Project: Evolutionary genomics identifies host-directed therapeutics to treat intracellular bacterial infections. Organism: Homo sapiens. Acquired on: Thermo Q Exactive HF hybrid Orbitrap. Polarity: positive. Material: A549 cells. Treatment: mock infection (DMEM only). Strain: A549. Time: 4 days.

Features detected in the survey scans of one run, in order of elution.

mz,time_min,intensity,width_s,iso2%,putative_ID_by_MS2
1528.2053,6.70,1.4e7,5,50,
774.6373,6.71,9.2e8,7,14,PC O-36:1; C44H88NO7P [M+H]+
1548.2676,6.71,2.6e7,5,50,
796.6193,6.73,1.9e7,6,-,
892.6794,6.75,1.8e7,6,18,PC 44:5; C52H94NO8P [M+H]+
824.6530,6.76,3.4e7,7,-,PC O-40:4; C48H90NO7P [M+H]+
829.6812,6.76,3.1e7,6,19,
850.6688,6.76,2.1e7,6,19,PC O-42:5; C50H92NO7P [M+H]+
644.5617,6.77,7.7e7,4,10,
627.5352,6.77,2.6e7,4,11,
662.5722,6.77,1.2e7,5,14,DG 38:4; C41H72O5 [M+NH4]+
670.5772,6.78,1.3e7,4,23,
800.6531,6.79,2.5e8,6,14,PC O-38:2; C46H90NO7P [M+H]+
730.5750,6.81,1.3e8,6,11,
835.6667,6.81,1.4e7,8,20,C47H93N2NaO6P+
1544.2556,6.82,1.8e7,5,20,
798.6012,6.83,1.7e7,6,-,C45H85NO8P+
1543.2528,6.84,1.7e7,5,-,
813.6850,6.86,1.6e9,6,15,SM 42:2;O2; C47H93N2O6P [M+H]+
787.6695,6.89,4.3e8,5,14,
790.6323,6.89,3.8e7,5,13,PC 36:0; C44H88NO8P [M+H]+
872.6381,6.91,2.1e7,9,16,PS 42:2; C48H90NO10P [M+H]+
847.6254,6.91,1.3e7,5,-,
548.5042,6.92,1.2e8,3,8,
636.5567,6.92,1.3e7,5,-,DG 36:3; C39H70O5 [M+NH4]+
475.4149,6.92,1.3e7,3,-,
756.5906,6.94,3.3e7,8,-,
816.6482,6.95,2.4e8,7,14,PC 38:1; C46H90NO8P [M+H]+
839.7008,6.95,6.1e7,7,18,SM 44:3;O2; C49H95N2O6P [M+H]+
824.6531,6.95,2.3e7,6,-,PC O-40:4; C48H90NO7P [M+H]+
829.6797,6.95,1.5e7,6,-,
842.6639,6.98,2.2e8,7,15,PC 40:2; C48H92NO8P [M+H]+
892.6795,6.99,1.2e7,5,-,PC 44:5; C52H94NO8P [M+H]+
646.5773,7.00,2.3e7,4,9,
586.5411,7.00,1.2e7,4,8,DG 32:0; C35H68O5 [M+NH4]+
788.6523,7.01,1.5e7,7,-,PC O-37:1; C45H90NO7P [M+H]+
868.6794,7.02,7.8e7,8,-,PC 42:3; C50H94NO8P [M+H]+
846.6224,7.05,2.4e7,6,-,PS 40:1; C46H88NO10P [M+H]+
870.6857,7.05,1.5e7,8,3,
826.6711,7.05,5.7e7,13,13,PC O-40:3; C48H92NO7P [M+H]+
